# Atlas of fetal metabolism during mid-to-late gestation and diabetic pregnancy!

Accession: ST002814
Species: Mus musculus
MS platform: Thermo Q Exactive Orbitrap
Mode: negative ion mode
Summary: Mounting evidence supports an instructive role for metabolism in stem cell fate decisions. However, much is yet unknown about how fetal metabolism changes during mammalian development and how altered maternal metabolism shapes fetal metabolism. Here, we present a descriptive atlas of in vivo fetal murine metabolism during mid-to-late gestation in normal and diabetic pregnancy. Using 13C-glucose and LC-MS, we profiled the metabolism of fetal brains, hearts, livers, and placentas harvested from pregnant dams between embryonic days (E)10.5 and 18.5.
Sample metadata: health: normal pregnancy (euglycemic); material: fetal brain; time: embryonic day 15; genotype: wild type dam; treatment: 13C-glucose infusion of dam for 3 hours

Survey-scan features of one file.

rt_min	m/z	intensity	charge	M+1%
3.52	133.059	1.5e4	-	-
3.52	201.992	1.5e4	-	-
3.52	160.947	1.3e4	-	-
3.52	177.090	1.2e4	-	-
3.52	189.129	1.1e4	-	-
3.57	164.000	1.9e5	-	-
3.57	180.031	7.3e4	-	-
3.57	400.088	5.2e4	-	-
3.57	167.014	3.3e4	-	-
3.57	120.994	3.1e4	-	-
3.57	182.945	2.9e4	-	-
3.57	184.988	2.9e4	-	-
3.57	412.189	1.8e4	-	-
3.57	344.143	1.7e4	-	-
3.57	218.128	1.5e4	-	-
3.57	163.059	1.5e4	-	-
3.57	137.022	1.2e4	-	-
3.62	193.080	2.1e5	-	-
3.62	379.012	1.5e5	1	13
3.62	408.111	9.8e4	1	15
3.62	166.010	5.7e4	-	-
3.62	210.984	4.7e4	-	-
3.62	166.022	4.1e4	-	-
3.62	407.107	3.5e4	-	-
3.62	99.007	3.0e4	-	-
3.62	212.052	2.9e4	-	-
3.62	110.974	2.3e4	-	-
3.62	370.952	2.2e4	-	-
3.62	378.008	2.2e4	-	-
3.62	166.001	2.0e4	-	-
3.62	328.104	1.7e4	-	-
3.62	88.002	1.7e4	-	-
3.62	190.061	1.3e4	-	-
3.62	250.976	1.2e4	-	-
3.62	178.992	1.2e4	-	-
3.68	166.008	5.3e4	-	-
3.68	298.104	3.8e4	-	-
3.68	357.094	3.0e4	-	-
3.68	204.031	2.7e4	-	-
3.68	184.950	2.4e4	-	-
3.68	112.038	2.4e4	-	-
3.68	306.024	2.3e4	-	-
3.68	174.054	2.3e4	-	-
3.68	430.093	2.2e4	-	-
3.68	489.098	2.0e4	-	-
3.68	355.058	2.0e4	-	-
3.68	122.023	1.8e4	-	-
3.73	187.998	1.0e5	-	-
3.73	377.103	8.6e4	-	-
3.73	190.016	8.0e4	-	-
3.73	339.980	7.5e4	-	-
3.73	182.953	7.0e4	-	-
3.73	198.952	5.4e4	-	-
3.73	100.002	5.1e4	-	-
3.73	167.015	4.7e4	-	-
3.73	72.991	3.6e4	-	-
3.73	258.919	3.5e4	-	-
3.73	355.022	3.4e4	-	-
3.73	301.070	3.0e4	-	-
3.73	184.931	3.0e4	-	-
3.73	227.990	2.3e4	-	-
3.73	148.005	2.0e4	-	-
3.73	461.964	1.6e4	-	-
3.78	182.987	8.4e4	-	-
3.78	182.933	8.1e4	-	-
3.78	105.045	8.1e4	-	-
3.78	165.992	6.5e4	-	-
3.78	142.049	5.9e4	-	-
3.78	111.006	4.5e4	-	-
3.78	147.064	4.1e4	-	-
3.78	203.030	2.4e4	-	-
3.78	182.995	1.9e4	-	-
3.78	340.031	1.9e4	-	-
3.78	193.049	1.2e4	-	-
3.78	435.195	1.1e4	-	-
3.84	216.085	9.5e4	-	-
3.84	166.039	6.2e4	-	-
3.84	379.169	5.5e4	-	-
3.84	400.158	3.5e4	-	-
3.84	182.929	2.9e4	-	-
3.84	184.986	2.9e4	-	-
3.84	698.998	2.0e4	-	-
3.84	114.956	1.7e4	-	-
3.84	380.080	1.2e4	-	-
3.89	82.952	2.0e5	-	-
3.89	183.040	9.7e4	-	-
3.89	302.062	8.7e4	-	-
3.89	164.056	6.5e4	-	-
3.89	411.105	5.6e4	-	-
3.89	166.023	4.1e4	-	-
3.89	208.059	4.1e4	-	-
3.89	150.021	4.0e4	-	-
3.89	251.076	1.7e4	-	-
3.89	364.034	1.7e4	-	-
3.89	94.989	1.6e4	-	-
3.89	200.001	1.5e4	-	-
3.89	215.127	1.3e4	-	-
3.94	178.016	1.5e5	-	-
3.94	164.048	7.9e4	-	-
3.94	182.970	6.9e4	-	-
3.94	84.949	6.6e4	-	-
3.94	338.034	5.5e4	-	-
3.94	163.038	3.3e4	-	-
3.94	353.112	3.1e4	-	-
3.94	202.070	3.0e4	-	-
3.94	250.073	2.6e4	-	-
3.94	392.135	2.5e4	-	-
3.94	169.060	2.1e4	-	-
3.94	294.027	2.0e4	-	-
3.99	434.138	2.2e5	1	19
3.99	147.043	1.3e5	-	-
3.99	115.001	9.0e4	-	-
3.99	463.172	6.3e4	-	-
3.99	288.087	5.6e4	-	-
3.99	181.025	5.5e4	-	-
3.99	440.094	5.3e4	-	-
3.99	190.005	4.5e4	-	-
3.99	437.148	4.5e4	-	-
3.99	258.077	4.4e4	-	-
3.99	316.118	4.3e4	-	-
3.99	279.066	3.9e4	-	-
3.99	74.023	3.9e4	-	-
3.99	165.067	3.9e4	-	-
3.99	166.044	3.8e4	-	-
3.99	166.029	3.7e4	-	-
3.99	351.129	3.2e4	-	-
3.99	248.052	2.6e4	-	-
3.99	110.034	2.5e4	-	-
3.99	415.063	2.3e4	-	-
3.99	169.121	1.9e4	-	-
4.05	193.060	2.0e5	-	-
4.05	341.077	1.8e5	1	18
4.05	90.035	1.7e5	-	-
4.05	105.934	1.6e5	-	-
4.05	224.020	1.5e5	-	-
4.05	350.106	1.0e5	-	-
4.05	115.018	1.0e5	-	-
4.05	296.097	1.0e5	-	-
4.05	92.009	9.8e4	-	-
4.05	164.092	8.0e4	-	-
4.05	192.996	4.4e4	-	-
4.05	187.067	4.3e4	-	-
4.05	344.087	3.8e4	-	-
4.05	425.010	3.7e4	-	-
4.05	394.089	3.6e4	-	-
4.05	430.119	3.2e4	-	-
4.05	327.082	3.0e4	-	-
4.05	182.939	2.6e4	-	-
4.05	118.021	2.3e4	-	-
4.05	301.138	1.9e4	-	-
4.05	181.075	1.8e4	-	-
4.10	454.146	1.5e5	1	24
4.10	333.091	8.3e4	-	-
4.10	270.973	7.2e4	-	-
4.10	104.041	6.8e4	-	-
4.10	111.030	5.3e4	-	-
4.10	328.043	5.1e4	-	-
4.10	133.029	4.4e4	-	-
4.10	112.015	4.2e4	-	-
4.10	137.938	4.1e4	-	-
4.10	476.128	4.1e4	-	-
4.10	340.080	3.4e4	-	-
4.10	182.978	3.3e4	-	-
4.10	287.987	3.2e4	-	-
4.10	224.081	2.9e4	-	-
4.10	110.023	2.7e4	-	-
4.10	143.010	1.6e4	-	-
4.10	169.085	1.6e4	-	-
4.16	265.042	2.0e5	1	12
4.16	288.984	1.5e5	-	-
4.16	425.117	1.4e5	1	26
4.16	487.128	9.7e4	1	35
4.16	92.036	9.0e4	-	-
4.16	281.034	7.8e4	-	-
4.16	437.064	5.8e4	-	-
4.16	201.055	5.7e4	-	-
4.16	305.034	4.8e4	-	-
4.16	410.154	3.3e4	-	-
4.16	149.054	2.8e4	-	-
4.16	232.085	2.4e4	-	-
4.21	92.056	1.2e5	-	-
4.21	223.037	1.1e5	-	-
4.21	481.190	8.3e4	1	26
4.21	233.082	8.1e4	-	-
4.21	327.042	4.8e4	-	-
4.21	99.007	4.3e4	-	-
4.21	239.038	4.1e4	-	-
4.21	603.777	4.0e4	-	-
4.21	278.068	3.8e4	-	-
4.21	167.052	2.7e4	-	-
4.21	604.029	2.6e4	-	-
4.21	253.215	1.9e4	-	-
4.26	435.086	1.5e5	1	18
4.26	71.012	1.5e5	-	-
4.26	90.035	1.1e5	-	-
4.26	115.002	1.1e5	-	-
4.26	145.012	9.1e4	-	-
4.26	188.059	6.1e4	-	-
4.26	174.038	5.5e4	-	-
4.26	111.031	4.5e4	-	-
